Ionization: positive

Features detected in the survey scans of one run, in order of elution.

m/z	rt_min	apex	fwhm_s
133.000	0.70	3.8e1	5
785.803	0.70	3.4e1	4
130.019	0.70	3.2e1	3
152.037	0.70	2.7e1	4
754.853	0.70	2.7e1	3
354.929	0.70	2.3e1	3
105.962	0.70	1.6e1	4
411.924	0.71	6.5e1	3
527.870	0.71	6.4e1	3
555.852	0.71	6.0e1	4
412.920	0.71	6.0e1	4
612.888	0.71	5.4e1	3
100.025	0.71	5.1e1	4
613.880	0.71	5.1e1	2
327.897	0.71	4.8e1	3
496.908	0.71	4.3e1	3
525.899	0.71	4.1e1	4
110.264	0.71	3.9e1	3
610.882	0.71	3.6e1	4
170.067	0.71	2.2e1	2
113.969	0.71	2.2e1	4
758.818	0.71	2.1e1	3
110.309	0.71	1.8e1	3
262.881	0.71	1.6e1	4
410.923	0.72	7.3e1	4
416.871	0.72	6.3e1	3
441.869	0.72	6.1e1	4
701.796	0.72	5.9e1	4
330.859	0.72	5.0e1	4
386.918	0.72	4.6e1	4
116.987	0.72	3.3e1	4
1015.771	0.72	1.5e1	3
524.906	0.73	4.2e1	4
123.039	0.73	3.0e1	5
149.949	0.73	2.7e1	4
263.934	0.74	2.8e1	3
1200.439	0.77	7.5e1	2
678.698	0.78	4.8e1	2
207.890	0.79	7.4e1	3
1210.402	0.79	7.3e1	2
1050.478	0.79	6.7e1	3
1083.469	0.79	5.5e1	2
950.533	0.79	5.1e1	5
965.521	0.79	5.0e1	2
1251.399	0.79	3.4e1	3
852.576	0.80	4.3e1	3
171.018	0.83	6.1e1	2
305.137	0.85	6.5e1	4
120.065	0.85	6.4e1	4
298.989	0.85	5.2e1	3
215.018	0.86	7.2e1	4
520.921	0.86	1.8e1	3
118.086	0.87	5.0e1	3
203.047	0.88	4.3e1	5
252.973	0.89	2.1e1	4
564.215	0.89	1.9e1	2
129.053	0.92	6.4e1	3
111.044	0.92	6.2e1	2
247.048	0.92	5.6e1	6
1029.297	0.93	6.2e1	2
193.069	0.93	6.0e1	4
885.247	0.94	6.6e1	3
432.173	0.94	6.0e1	4
115.039	0.94	5.8e1	2
136.062	0.94	5.6e1	3
360.156	0.94	4.2e1	3
152.056	0.94	3.5e1	3
1049.301	0.94	3.4e1	3
279.048	0.95	7.4e1	4
146.090	0.95	4.1e1	2
1080.266	0.95	3.8e1	4
1580.492	0.95	2.6e1	3
106.052	0.95	2.4e1	4
1749.527	0.96	7.6e1	3
696.221	0.96	7.0e1	3
541.137	0.96	6.7e1	3
1750.038	0.96	6.5e1	3
884.264	0.96	3.2e1	2
102.057	0.96	2.7e1	4
381.548	0.96	6.8e1	3
448.168	0.96	6.7e1	4
708.210	0.96	3.3e1	2
354.106	0.96	2.9e1	3
175.116	0.96	2.0e1	6
776.105	0.97	5.7e1	6
837.132	0.97	5.2e1	5
322.080	0.97	3.1e1	4
1544.342	0.97	3.1e1	4
806.165	0.97	2.3e1	5
275.994	0.98	6.3e1	3
1141.221	0.98	3.4e1	5
482.033	0.98	1.7e1	3
1201.216	0.99	6.7e1	6
1239.202	0.99	3.8e1	4
553.060	0.99	3.6e1	5
836.131	1.00	3.8e1	8
775.112	1.00	3.3e1	3
174.886	1.00	1.8e1	4
455.014	1.01	6.2e1	5
185.009	1.01	3.0e1	3
219.026	1.01	1.7e1	3
805.165	1.01	3.5e1	2
798.126	1.01	2.8e1	4
102.053	1.01	1.8e1	6
229.156	1.01	1.5e1	4
397.040	1.02	3.4e1	5
495.010	1.02	3.3e1	8
777.123	1.02	2.9e1	4
343.130	1.02	1.7e1	5
462.177	1.02	1.6e1	5
837.122	1.03	4.8e1	6
414.052	1.03	2.1e1	4
531.964	1.03	1.1e1	4
134.045	1.05	3.5e1	10
396.030	1.06	7.5e1	4
264.023	1.06	2.4e1	3
276.114	1.06	1.8e1	4
116.034	1.07	1.2e1	8
205.946	1.07	2.1e1	4
106.048	1.07	1.3e1	3
247.046	1.08	2.9e1	5
261.040	1.08	2.5e1	5
348.066	1.10	2.5e1	8
189.038	1.10	2.1e1	12
519.006	1.10	1.2e1	4
175.115	1.11	1.6e1	4
738.127	1.12	1.6e1	4
277.969	1.13	6.8e1	4
210.943	1.13	1.5e1	3
129.020	1.13	1.5e1	5
113.962	1.14	1.6e1	9
383.076	1.15	7.4e1	5
157.011	1.16	3.2e1	8
244.991	1.17	1.4e1	6
102.056	1.18	1.2e1	5
169.010	1.18	4.4e1	7
147.078	1.18	3.4e1	10
141.015	1.19	1.3e1	5
113.025	1.20	1.9e1	3
276.117	1.21	4.3e1	5
130.968	1.21	1.6e1	11
384.083	1.22	1.5e1	5
141.960	1.23	3.2e1	10
128.953	1.23	2.0e1	9
476.164	1.25	1.4e1	3
396.039	1.26	4.6e1	5
158.966	1.27	2.3e1	5
113.967	1.27	1.9e1	5
145.047	1.27	1.5e1	12
275.994	1.28	5.0e1	6
152.057	1.29	4.2e1	5
174.077	1.29	2.5e1	3
397.032	1.29	2.0e1	6
460.203	1.29	5.9e1	4
101.023	1.30	2.2e1	5
279.018	1.31	1.7e1	3
365.103	1.32	2.8e1	4
189.038	1.32	2.8e1	6
115.040	1.32	2.6e1	6
112.049	1.32	2.0e1	2
102.058	1.32	1.2e1	7
364.060	1.33	5.4e1	4
136.061	1.33	4.6e1	5
495.005	1.33	1.9e1	2
145.963	1.33	1.7e1	9
503.214	1.33	1.7e1	2
275.991	1.34	3.6e1	3
130.965	1.37	2.2e1	10
128.950	1.37	2.2e1	9
283.948	1.39	1.1e1	4
128.953	1.40	2.0e1	12
104.051	1.42	4.2e1	4
158.961	1.42	3.1e1	9
396.034	1.42	2.2e1	7
115.039	1.42	1.6e1	7
269.968	1.42	1.4e1	5
130.052	1.43	3.1e1	3
382.077	1.43	2.6e1	5
495.024	1.43	1.2e1	5
127.037	1.44	1.7e1	8
275.996	1.45	2.0e1	3
130.047	1.46	3.5e1	5
308.092	1.46	2.4e1	5
383.072	1.46	1.8e1	4
601.058	1.48	1.7e1	7
463.987	1.48	1.3e1	4
147.075	1.48	1.2e1	10
405.988	1.49	4.2e1	5
461.966	1.49	1.9e1	4
114.971	1.49	1.3e1	9
228.050	1.50	2.0e1	4
123.008	1.50	1.6e1	5
449.967	1.51	6.3e1	4
125.025	1.51	5.1e1	5
143.034	1.51	5.0e1	7
450.984	1.51	3.6e1	4
462.974	1.51	2.9e1	6
113.022	1.51	4.7e1	8
141.018	1.51	4.6e1	8
222.058	1.52	5.3e1	6
111.008	1.52	5.0e1	8
227.018	1.52	3.7e1	5
435.969	1.52	1.2e1	4
421.018	1.53	1.8e1	3
145.051	1.53	1.3e1	6
157.012	1.55	5.7e1	9
263.960	1.55	3.6e1	8
409.012	1.55	2.3e1	4
365.103	1.55	1.6e1	6
442.981	1.55	1.4e1	5
147.031	1.56	3.0e1	6
175.023	1.56	3.0e1	8
215.014	1.56	2.9e1	7
589.075	1.56	2.8e1	3
230.992	1.56	3.1e1	7
391.973	1.56	2.5e1	3
189.036	1.56	1.7e1	5
381.082	1.57	5.4e1	7
229.153	1.58	2.8e1	8
117.934	1.58	1.3e1	6
127.033	1.59	1.8e1	6
348.075	1.61	1.9e1	4
114.968	1.61	1.2e1	5
117.938	1.65	1.1e1	2
141.959	1.66	4.9e1	7
337.091	1.67	4.9e1	6
275.985	1.67	1.6e1	4
130.967	1.68	2.7e1	9
143.961	1.68	1.3e1	9
365.107	1.68	1.2e1	5
228.965	1.69	3.3e1	7
256.959	1.69	1.2e1	5
117.935	1.70	1.7e1	3
145.929	1.70	1.5e1	5
127.037	1.72	1.4e1	9
141.959	1.73	4.9e1	11
346.121	1.73	1.5e1	5
613.148	1.74	1.6e1	5
170.079	1.75	2.3e1	3
124.048	1.77	4.6e1	5
121.064	1.77	3.9e1	6
160.106	1.77	1.7e1	3
182.080	1.78	3.8e1	4
128.952	1.78	2.8e1	11
166.057	1.78	6.4e1	3
186.955	1.79	1.7e1	5
514.124	1.80	6.5e1	4
696.075	1.80	4.5e1	3
278.568	1.80	3.4e1	3
190.070	1.80	2.4e1	5
257.560	1.81	1.2e1	3
427.088	1.82	1.3e1	4
129.017	1.83	1.5e1	3
115.043	1.83	1.2e1	2
614.167	1.84	1.5e1	4
143.962	1.84	1.1e1	4
114.971	1.84	1.6e1	4
158.964	1.85	4.9e1	5
119.049	1.87	4.4e1	3
666.072	1.88	7.1e1	3
289.971	1.88	6.6e1	3
166.060	1.88	5.6e1	4
269.160	1.89	5.6e1	3
298.562	1.89	5.5e1	3
275.564	1.89	3.4e1	5
113.964	1.89	3.4e1	20
152.053	1.89	3.3e1	4
269.567	1.89	1.5e1	4
241.153	1.89	5.0e1	12
189.955	1.90	4.1e1	3
217.954	1.90	3.7e1	4
221.086	1.90	1.9e1	4
142.047	1.93	5.2e1	3
189.117	1.94	1.7e1	3
260.163	1.96	3.1e1	4
613.166	1.97	3.0e1	3
186.959	1.99	1.8e1	6
485.103	2.00	1.1e1	3
702.124	2.01	1.6e1	4
666.226	2.01	1.6e1	3
116.068	2.02	2.0e1	5
145.932	2.04	1.4e1	3
133.106	2.05	7.0e1	4
193.126	2.05	1.5e1	3
474.212	2.05	1.8e1	4
117.941	2.09	1.1e1	4
307.082	2.10	2.4e1	6
114.974	2.10	1.5e1	4
184.059	2.12	3.6e1	2
186.960	2.15	2.6e1	4
123.048	2.16	2.0e1	3
186.952	2.17	2.1e1	3
114.969	2.17	1.7e1	4
113.964	2.18	5.4e1	12
141.960	2.20	5.5e1	50
111.020	2.22	1.3e1	6
115.965	2.22	1.3e1	3
491.205	2.26	1.4e1	4
111.017	2.26	1.4e1	6
160.075	2.27	4.7e1	2
296.124	2.27	1.7e1	3
347.188	2.30	1.3e1	4
111.021	2.33	1.7e1	8
113.963	2.37	4.6e1	13
114.075	2.39	1.2e1	5
179.052	2.40	1.6e1	5
305.121	2.43	4.3e1	3
328.203	2.43	1.4e1	4
145.931	2.46	1.8e1	3
111.980	2.48	1.2e1	7
113.965	2.49	5.3e1	11
128.952	2.49	4.4e1	21
158.008	2.49	1.3e1	4
115.963	2.53	1.3e1	16
121.082	2.55	7.5e1	4
132.053	2.55	1.2e1	4
149.058	2.56	4.0e1	3
145.936	2.56	1.4e1	4
179.064	2.58	2.5e1	4
186.957	2.59	3.7e1	14
137.061	2.59	3.6e1	3
338.098	2.60	1.3e1	6
368.100	2.62	4.5e1	2
141.957	2.62	4.2e1	4
368.092	2.63	3.3e1	4
203.140	2.66	5.0e1	3
382.167	2.66	2.3e1	3
112.959	2.66	1.7e1	9
158.001	2.67	1.3e1	4
114.972	2.70	1.5e1	6
308.085	2.71	4.3e1	4
111.017	2.72	2.0e1	12
404.156	2.77	4.7e1	4
158.081	2.77	1.5e1	4
177.055	2.77	1.1e1	3
274.170	2.78	1.4e1	2
158.005	2.80	1.2e1	7
115.965	2.82	1.4e1	6
128.951	2.84	4.3e1	16
111.019	2.84	1.9e1	5
233.148	2.86	5.6e1	2
132.105	2.87	2.0e1	3
112.960	2.88	1.5e1	6
114.973	2.89	1.2e1	6
111.018	2.91	2.3e1	7
360.217	2.91	1.3e1	3
363.162	2.92	3.6e1	3
179.126	2.92	1.3e1	4
135.102	2.93	3.5e1	3
342.208	2.94	3.7e1	3
130.966	2.96	4.9e1	69
114.969	2.97	1.3e1	7
130.965	3.05	5.7e1	14
111.017	3.06	2.5e1	5
231.169	3.09	5.1e1	3
111.021	3.09	2.1e1	3
112.952	3.11	1.2e1	3
434.166	3.11	1.1e1	3
113.964	3.15	6.0e1	71
141.960	3.15	4.1e1	8
112.017	3.19	1.1e1	7
146.059	3.20	3.0e1	4
192.060	3.20	2.1e1	4
237.088	3.20	1.8e1	2
141.956	3.20	3.9e1	6
307.171	3.24	6.7e1	4
295.166	3.24	1.7e1	3
100.506	3.24	1.3e1	4
599.149	3.25	1.4e1	5
186.959	3.28	3.2e1	2
130.969	3.29	5.4e1	4
182.974	3.29	1.2e1	4
141.960	3.31	4.7e1	14
277.125	3.31	2.1e1	4
419.122	3.32	2.0e1	2
596.342	3.36	1.7e1	2
190.046	3.38	1.4e1	3
111.018	3.39	2.7e1	24
112.012	3.39	1.1e1	3
341.137	3.42	1.2e1	5
117.935	3.42	1.1e1	7
112.019	3.44	1.2e1	4
186.960	3.46	3.5e1	7
130.966	3.47	5.5e1	16
128.951	3.47	5.4e1	39
100.506	3.48	1.2e1	7
112.960	3.51	1.2e1	7
611.160	3.52	7.1e1	3
115.965	3.53	1.1e1	8
259.112	3.53	1.3e1	5
145.934	3.55	1.9e1	3
127.073	3.56	4.4e1	2
743.188	3.56	1.9e1	4
332.038	3.56	1.3e1	4
163.100	3.57	3.0e1	3
603.129	3.60	6.5e1	4
338.546	3.60	1.8e1	3
608.105	3.61	5.0e1	3
597.129	3.61	2.1e1	4
634.060	3.62	4.2e1	3
